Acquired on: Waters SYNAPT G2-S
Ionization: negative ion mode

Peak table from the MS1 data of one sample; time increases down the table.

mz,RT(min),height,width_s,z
374.169,3.62,3.4e2,7,-
336.147,3.63,4.2e3,9,1
359.133,3.63,2.7e3,4,-
445.039,3.63,1.6e3,4,-
426.084,3.63,1.2e3,4,-
371.169,3.63,1.1e3,4,-
273.170,3.63,9.9e2,6,-
177.095,3.63,9.8e2,4,-
218.085,3.63,9.7e2,4,-
691.148,3.63,9.0e2,4,-
336.857,3.63,4.7e2,20,-
285.170,3.63,4.4e2,4,-
461.068,3.63,4.3e2,4,-
149.060,3.63,3.3e2,4,-
559.140,3.63,3.0e2,12,-
383.169,3.65,4.5e3,5,1
239.128,3.65,4.0e3,5,-
324.155,3.65,3.6e3,5,-
344.116,3.65,2.3e3,7,1
193.035,3.65,1.9e3,5,-
271.154,3.65,9.3e2,6,-
352.018,3.65,6.6e2,12,-
497.092,3.65,6.5e2,7,-
399.125,3.65,5.7e2,7,-
475.111,3.65,3.8e2,5,-
481.137,3.65,3.7e2,5,-
172.991,3.65,3.2e2,14,-
245.093,3.67,4.9e3,5,-
210.077,3.67,3.3e3,4,-
184.098,3.67,2.8e3,5,-
336.072,3.67,2.2e3,4,-
507.148,3.67,1.1e3,5,-
194.082,3.67,8.1e2,11,-
447.128,3.67,4.5e2,6,-
422.148,3.67,4.1e2,9,-
171.139,3.67,3.3e2,5,-
116.035,3.70,4.4e3,5,-
445.074,3.70,2.7e3,5,1
240.125,3.70,1.7e3,6,-
345.154,3.70,1.5e3,9,-
273.076,3.70,6.7e2,7,-
547.073,3.70,5.9e2,7,-
375.165,3.70,5.7e2,10,-
461.199,3.70,3.6e2,6,-
450.109,3.70,3.5e2,7,-
439.098,3.71,3.6e3,5,-
553.036,3.71,2.5e3,3,-
485.104,3.71,2.2e3,3,-
241.087,3.71,1.7e3,4,-
636.172,3.71,1.6e3,4,-
805.322,3.71,1.4e3,5,-
360.149,3.71,4.7e2,18,-
301.001,3.71,3.5e2,23,-
307.132,3.73,3.5e3,5,1
175.098,3.73,1.9e3,4,-
267.123,3.73,1.0e3,7,-
435.221,3.73,8.2e2,5,-
644.170,3.75,5.4e3,3,1
399.163,3.75,1.5e3,4,-
622.188,3.75,1.5e3,3,-
359.133,3.75,1.0e3,6,-
660.141,3.75,9.2e2,4,-
171.103,3.75,3.8e2,6,-
226.031,3.75,3.1e2,17,-
380.173,3.76,5.3e3,11,-
321.010,3.76,2.4e3,32,-
625.137,3.76,1.9e3,12,1
319.139,3.76,1.4e3,4,-
665.278,3.76,1.3e3,4,-
253.017,3.76,1.0e3,15,-
403.194,3.76,9.7e2,6,-
439.158,3.76,7.9e2,6,-
443.191,3.76,6.6e2,5,1
489.101,3.76,5.4e2,4,-
315.102,3.76,5.1e2,7,-
675.098,3.76,4.9e2,10,-
259.028,3.76,4.1e2,10,-
260.874,3.76,3.2e2,6,-
117.071,3.78,5.5e3,4,-
303.991,3.78,3.2e3,6,1
327.107,3.78,2.6e3,3,-
658.174,3.78,2.6e3,4,1
351.016,3.78,2.3e3,19,1
409.139,3.78,1.9e3,4,-
551.068,3.78,1.9e3,4,1
667.122,3.78,1.3e3,4,-
668.127,3.78,1.3e3,4,-
339.988,3.78,9.5e2,5,-
879.210,3.78,8.3e2,8,-
465.059,3.78,7.9e2,4,-
415.196,3.78,7.6e2,4,-
131.050,3.78,7.3e2,4,-
311.146,3.78,6.4e2,6,-
411.162,3.78,5.4e2,3,-
594.286,3.78,5.3e2,4,-
593.146,3.78,4.4e2,6,-
647.116,3.78,3.8e2,5,-
461.105,3.78,3.1e2,5,-
545.053,3.80,4.3e3,7,1
567.037,3.80,1.9e3,4,-
674.145,3.80,1.9e3,3,-
405.174,3.80,1.0e3,11,-
413.144,3.80,8.4e2,4,-
464.064,3.80,7.9e2,4,-
607.126,3.80,6.6e2,4,-
395.136,3.80,6.1e2,7,-
385.148,3.80,5.6e2,4,-
772.104,3.80,5.0e2,4,-
207.012,3.80,4.2e2,19,-
204.478,3.80,4.1e2,4,-
259.027,3.80,3.8e2,24,-
391.196,3.80,3.6e2,8,-
379.211,3.82,3.9e3,4,-
271.061,3.82,3.6e3,5,1
383.170,3.82,2.7e3,4,-
253.119,3.82,2.0e3,4,-
193.035,3.82,2.0e3,4,-
367.209,3.82,8.4e2,6,-
477.137,3.82,7.7e2,6,-
272.053,3.82,7.4e2,3,-
648.229,3.82,6.4e2,7,-
509.164,3.82,6.3e2,3,-
322.014,3.82,4.9e2,11,-
248.989,3.82,3.9e2,29,-
155.024,3.82,3.4e2,31,-
871.222,3.82,3.4e2,5,-
547.142,3.83,2.3e3,9,1
865.211,3.83,1.7e3,5,-
269.139,3.83,1.4e3,5,-
637.136,3.83,1.0e3,13,-
303.137,3.83,7.3e2,4,-
227.128,3.83,6.0e2,5,-
581.182,3.83,4.1e2,5,-
113.024,3.85,4.0e3,6,-
241.087,3.85,3.2e3,5,-
242.139,3.85,3.2e3,7,1
517.040,3.85,2.5e3,6,-
553.037,3.85,2.4e3,6,-
399.107,3.85,1.6e3,5,-
355.117,3.85,1.3e3,5,-
971.152,3.85,1.1e3,5,-
381.176,3.85,1.0e3,11,-
977.167,3.85,9.6e2,6,-
567.994,3.85,9.2e2,6,-
808.339,3.85,8.9e2,5,-
885.227,3.85,7.0e2,6,-
121.029,3.85,6.6e2,6,-
135.045,3.85,5.5e2,5,-
993.137,3.85,5.3e2,5,-
516.029,3.85,4.9e2,5,-
817.286,3.85,3.2e2,6,-
103.003,3.85,3.2e2,18,-
439.098,3.88,3.7e3,7,1
485.103,3.88,2.9e3,7,1
873.197,3.88,2.0e3,5,1
501.068,3.88,1.1e3,6,-
455.073,3.88,7.7e2,6,-
651.001,3.88,5.5e2,6,-
955.185,3.88,3.9e2,5,-
672.983,3.88,3.9e2,6,-
973.175,3.88,3.2e2,7,-
531.078,3.90,3.9e3,5,-
435.126,3.90,1.8e3,10,1
294.137,3.90,1.3e3,7,-
257.081,3.90,8.4e2,5,-
243.123,3.90,8.1e2,6,-
657.013,3.90,7.1e2,8,-
555.040,3.90,7.0e2,11,-
526.227,3.90,6.0e2,8,1
559.046,3.90,3.9e2,7,-
447.127,3.91,3.6e3,4,-
256.155,3.91,3.1e3,5,1
186.114,3.91,2.9e3,4,-
245.139,3.91,2.3e3,7,-
387.200,3.91,2.1e3,4,-
801.290,3.91,1.5e3,8,1
401.180,3.93,5.3e3,5,1
193.035,3.93,2.5e3,4,-
449.141,3.93,9.8e2,3,-
287.150,3.93,9.6e2,5,-
491.080,3.93,6.9e2,4,-
322.126,3.93,6.7e2,4,-
481.136,3.93,5.3e2,4,-
268.118,3.93,5.2e2,7,-
521.126,3.93,4.4e2,6,-
273.133,3.93,3.7e2,9,-
313.164,3.93,3.4e2,7,-
635.029,3.93,3.3e2,10,-
285.181,3.95,3.2e3,4,-
447.091,3.95,2.4e3,5,-
374.087,3.95,2.0e3,5,-
353.032,3.95,1.4e3,23,-
399.164,3.95,1.3e3,4,1
403.194,3.95,1.1e3,9,1
325.091,3.95,7.5e2,4,-
289.164,3.95,4.2e2,5,-
536.177,3.95,3.5e2,6,-
191.074,3.96,1.0e3,4,-
461.108,3.96,7.0e2,4,-
278.878,3.96,5.3e2,8,-
603.062,3.98,2.1e3,4,1
251.128,3.98,2.1e3,4,-
347.134,3.98,1.6e3,5,-
199.097,3.98,1.1e3,4,-
411.077,3.98,9.4e2,8,-
329.066,3.98,8.4e2,5,-
461.070,3.98,8.3e2,5,-
387.127,3.98,5.6e2,4,-
174.956,3.98,4.4e2,8,-
336.858,3.98,4.3e2,29,-
503.116,4.00,4.3e3,6,1
591.167,4.00,3.6e3,4,1
216.909,4.00,2.7e3,89,-
282.134,4.00,2.6e3,4,-
418.207,4.00,1.6e3,7,-
457.111,4.00,1.1e3,4,-
547.144,4.00,9.5e2,5,-
689.135,4.00,7.1e2,4,-
349.185,4.00,6.7e2,12,-
247.154,4.00,4.7e2,9,-
347.170,4.02,1.9e3,5,-
154.023,4.02,1.7e3,32,-
475.085,4.02,1.5e3,5,-
270.134,4.02,8.0e2,5,-
361.150,4.02,7.9e2,6,-
297.097,4.02,6.6e2,3,-
446.201,4.02,4.9e2,5,-
256.155,4.03,3.8e3,5,-
593.184,4.03,1.2e3,6,-
401.034,4.03,6.3e2,23,1
273.169,4.03,5.6e2,8,-
240.124,4.03,5.4e2,9,-
316.122,4.03,4.4e2,4,-
428.198,4.03,3.0e2,16,-
465.195,4.06,5.2e3,5,-
109.029,4.06,2.5e3,81,1
167.071,4.06,1.4e3,5,-
276.088,4.06,1.4e3,5,-
287.186,4.06,9.9e2,5,-
361.187,4.06,9.4e2,5,-
567.074,4.06,6.1e2,5,-
266.139,4.06,6.0e2,8,-
391.147,4.06,5.2e2,5,-
294.139,4.06,4.7e2,6,-
245.012,4.06,4.7e2,37,-
404.172,4.06,4.6e2,10,-
193.052,4.06,3.5e2,8,-
447.127,4.08,4.9e3,5,1
170.083,4.08,3.5e3,3,-
169.087,4.08,2.6e3,6,-
307.046,4.08,2.5e3,6,1
373.149,4.08,2.5e3,5,-
323.012,4.08,2.3e3,6,-
346.131,4.08,1.6e3,19,-
225.054,4.08,1.2e3,7,-
218.085,4.08,1.1e3,7,-
413.145,4.08,9.7e2,7,-
329.028,4.08,9.5e2,7,-
271.050,4.08,7.8e2,9,-
338.033,4.08,7.7e2,4,-
607.126,4.08,7.7e2,13,1
344.994,4.08,7.5e2,6,-
420.979,4.08,6.3e2,6,-
442.958,4.08,4.9e2,7,-
287.022,4.08,4.4e2,4,-
273.007,4.08,3.4e2,30,-
545.094,4.08,3.3e2,20,-
321.155,4.10,2.6e3,5,-
461.106,4.10,1.7e3,5,1
123.082,4.10,7.2e2,5,-
350.995,4.10,4.2e2,7,-
265.003,4.10,4.0e2,4,-
354.032,4.10,3.4e2,7,-
195.114,4.11,5.3e3,4,1
461.071,4.11,4.5e3,5,1
242.139,4.11,2.6e3,4,1
135.009,4.11,1.7e3,31,-
175.025,4.11,1.6e3,5,1
357.073,4.11,1.4e3,4,-
683.250,4.11,1.3e3,4,-
417.210,4.11,7.9e2,7,-
143.108,4.11,7.8e2,5,-
477.045,4.11,7.7e2,4,-
323.075,4.11,7.0e2,7,-
165.092,4.11,7.0e2,4,-
409.110,4.11,6.7e2,4,-
164.084,4.11,5.3e2,4,-
319.139,4.11,5.3e2,7,-
332.116,4.11,4.5e2,10,-
259.154,4.11,4.1e2,10,-
401.179,4.13,2.3e3,5,1
185.118,4.13,1.8e3,10,-
347.135,4.13,1.5e3,6,-
583.129,4.13,1.3e3,3,-
113.025,4.13,1.3e3,11,-
605.112,4.13,1.0e3,5,-
425.179,4.13,9.3e2,4,-
551.207,4.13,7.7e2,5,-
507.145,4.13,7.0e2,4,-
363.105,4.13,6.5e2,6,-
123.118,4.13,5.9e2,4,-
471.183,4.13,5.9e2,3,-
514.075,4.13,3.8e2,16,-
364.179,4.13,3.0e2,10,-
311.113,4.15,1.4e3,4,-
449.107,4.15,8.3e2,7,-
399.164,4.15,7.9e2,7,-
330.841,4.15,7.8e2,23,-
477.102,4.15,7.3e2,4,-
415.195,4.15,3.9e2,12,1
352.824,4.15,3.9e2,18,-
255.160,4.15,3.4e2,15,-
551.266,4.15,3.3e2,5,-
418.207,4.16,2.0e3,5,-
184.098,4.16,1.3e3,4,-
228.124,4.16,8.8e2,3,-
196.098,4.16,7.8e2,8,-
429.211,4.16,7.8e2,6,-
260.989,4.16,7.7e2,16,-
475.086,4.16,5.6e2,5,-
351.000,4.16,4.7e2,8,-
241.108,4.16,3.8e2,9,-
509.039,4.16,3.2e2,16,-
383.170,4.18,1.1e3,6,-
553.098,4.18,1.0e3,50,-
375.164,4.18,7.7e2,5,-
186.113,4.18,7.6e2,5,-
379.011,4.18,6.7e2,27,-
491.080,4.18,5.6e2,5,-
193.036,4.18,5.5e2,5,-
299.056,4.18,5.2e2,7,-
403.161,4.18,3.3e2,7,-
281.139,4.18,3.1e2,4,-
266.103,4.20,1.7e3,5,-
305.123,4.20,1.3e3,5,-
239.129,4.20,1.1e3,5,-
429.174,4.20,5.0e2,10,-
463.122,4.20,4.8e2,10,-
289.129,4.20,3.8e2,7,-
263.128,4.22,2.4e3,5,1
587.104,4.22,1.3e3,6,1
219.139,4.22,1.2e3,5,-
199.097,4.22,6.7e2,7,-
405.209,4.22,5.3e2,5,-
281.102,4.22,4.3e2,8,-
273.984,4.22,4.3e2,28,-
232.883,4.22,3.5e2,7,-
335.169,4.22,3.3e2,6,-
435.221,4.22,3.2e2,8,-
241.882,4.22,3.1e2,9,-
214.108,4.24,3.1e3,6,1
137.024,4.24,1.5e3,11,-
334.057,4.24,1.3e3,6,-
201.113,4.24,7.1e2,7,-
345.155,4.24,6.7e2,19,-
511.119,4.24,4.5e2,5,-
391.150,4.24,3.9e2,28,-
383.078,4.24,3.2e2,5,-
377.180,4.26,1.5e3,5,-
173.082,4.26,1.3e3,5,-
236.083,4.26,1.1e3,7,-
129.092,4.26,5.6e2,6,-
447.130,4.26,3.2e2,5,-
265.144,4.26,3.1e2,12,-
251.128,4.28,1.6e3,4,-
236.093,4.28,5.0e2,19,-
481.134,4.28,4.3e2,7,-
389.143,4.30,3.7e3,5,1
371.169,4.30,1.5e3,5,-
243.123,4.30,1.1e3,5,-
184.098,4.30,1.0e3,8,-
399.127,4.30,8.4e2,5,-
556.108,4.30,7.9e2,15,1
411.126,4.30,4.3e2,4,-
509.091,4.30,4.0e2,11,-
213.114,4.30,4.0e2,5,-
487.113,4.30,3.0e2,7,-
194.082,4.31,3.7e3,4,-
522.198,4.31,1.4e3,8,1
268.037,4.31,1.3e3,5,-
359.170,4.31,7.6e2,6,-
593.053,4.31,7.5e2,4,-
278.102,4.31,6.8e2,5,-
391.196,4.31,6.2e2,3,-
448.215,4.31,3.1e2,5,-
903.285,4.33,4.0e3,4,-
171.103,4.33,3.4e3,4,-
311.055,4.33,2.1e3,5,1
268.155,4.33,1.0e3,4,-
851.107,4.33,8.9e2,4,1
373.149,4.33,7.0e2,5,-
347.169,4.33,7.0e2,6,-
153.092,4.33,6.2e2,8,-
637.040,4.33,5.2e2,5,-
771.374,4.35,5.5e3,4,1
361.149,4.35,3.3e3,6,1
453.171,4.35,3.1e3,4,-
483.151,4.35,1.7e3,5,-
254.139,4.35,1.5e3,9,-
485.109,4.35,8.1e2,4,-
